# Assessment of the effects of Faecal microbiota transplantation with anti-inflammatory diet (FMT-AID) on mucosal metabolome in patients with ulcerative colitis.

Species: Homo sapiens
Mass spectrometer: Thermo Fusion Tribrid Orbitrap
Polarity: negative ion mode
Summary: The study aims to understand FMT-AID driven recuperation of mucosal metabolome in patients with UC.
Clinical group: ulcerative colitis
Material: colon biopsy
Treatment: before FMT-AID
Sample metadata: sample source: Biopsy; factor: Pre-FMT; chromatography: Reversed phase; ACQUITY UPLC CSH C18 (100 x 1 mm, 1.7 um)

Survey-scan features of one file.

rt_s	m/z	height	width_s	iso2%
731	240.9288	1.2e4	64	-
731	327.9213	1.1e4	32	-
731	252.0387	1.1e4	12	-
731	262.0700	1.1e4	16	-
731	164.9985	1.1e4	25	-
731	299.9192	1.1e4	62	-
731	308.9164	9.3e3	46	-
731	122.9754	8.9e3	36	-
733	202.9970	7.3e4	30	-
733	91.0054	4.1e4	7	-
733	185.0383	3.9e4	30	-
733	306.9377	2.1e4	39	-
733	320.9534	1.6e4	25	-
733	253.9188	1.4e4	48	-
733	178.9632	8.5e3	39	-
733	566.8354	8.4e3	21	-
733	395.9088	7.5e3	14	-
733	94.9805	6.8e3	37	-
734	215.9218	9.1e4	30	-
734	300.9023	4.1e4	68	-
734	238.9318	3.5e4	60	-
734	91.0132	3.0e4	9	-
734	514.8935	2.8e4	44	-
734	259.0101	1.3e4	14	-
734	240.0807	8.9e3	37	-
734	244.9479	8.5e3	43	-
736	234.9119	2.3e4	73	-
736	254.0544	1.4e4	36	-
736	430.8604	1.1e4	48	-
736	177.9030	7.4e3	28	-
736	296.8905	7.2e3	18	-
738	140.9859	9.9e4	55	-
738	228.9603	3.5e4	48	-
738	207.9676	1.9e4	37	-
738	362.8727	1.2e4	41	-
738	195.9533	9.3e3	41	-
738	336.8560	9.0e3	46	-
740	119.9468	7.8e4	79	-
740	185.9112	2.5e4	30	-
740	150.9828	2.1e4	53	-
740	130.9289	1.6e4	28	-
740	323.0288	1.5e4	64	-
740	351.9050	1.2e4	43	-
740	216.9220	1.2e4	27	-
740	282.0291	9.0e3	28	-
742	90.9941	4.0e4	21	-
742	436.8772	1.7e4	46	-
742	188.9028	1.4e4	43	-
742	329.8491	1.2e4	36	-
742	349.9067	1.1e4	44	-
742	112.9720	1.0e4	77	-
742	243.8900	9.3e3	44	-
743	257.0070	1.2e4	69	-
743	174.0020	8.9e3	46	-
745	342.0597	6.4e4	75	-
745	138.9800	2.6e4	75	-
745	228.9967	1.2e4	94	-
745	219.9313	8.7e3	34	-
745	236.8578	7.9e3	18	-
745	235.8582	7.8e3	25	-
747	91.0125	3.9e4	14	-
747	229.0120	9.1e3	46	-
747	213.8799	9.1e3	64	-
749	104.9537	6.1e4	84	-
749	289.9341	1.8e4	52	-
749	136.9644	1.8e4	62	-
749	346.0560	1.4e4	59	-
749	233.8611	1.3e4	41	-
749	131.9514	1.0e4	48	-
749	222.9473	1.0e4	59	-
749	261.9395	8.5e3	39	-
749	136.9322	7.8e3	52	-
750	91.0130	3.5e4	11	-
750	94.9249	1.8e4	57	-
750	170.8708	1.7e4	73	-
750	136.8629	1.6e4	28	-
750	154.8984	1.4e4	48	-
750	339.8779	1.2e4	41	-
750	343.0631	9.2e3	30	-
752	119.9074	2.9e4	77	-
752	121.9439	2.7e4	73	-
752	92.9278	2.5e4	64	-
752	207.0147	2.5e4	73	-
752	322.1145	2.2e4	100	-
752	203.8863	1.5e4	46	-
752	279.8667	1.5e4	43	-
752	112.9875	1.2e4	46	-
752	146.9829	9.9e3	68	-
752	174.9604	9.4e3	55	-
752	271.8350	8.0e3	28	-
752	222.8860	7.7e3	14	-
754	177.9569	3.1e4	64	-
754	219.9516	2.6e4	68	-
754	201.8892	2.5e4	41	-
754	221.0104	1.7e4	41	-
754	324.5293	1.6e4	64	-
754	271.9294	1.4e4	66	-
754	281.8636	1.3e4	39	-
754	299.9244	1.1e4	46	-
754	127.8701	1.0e4	53	-
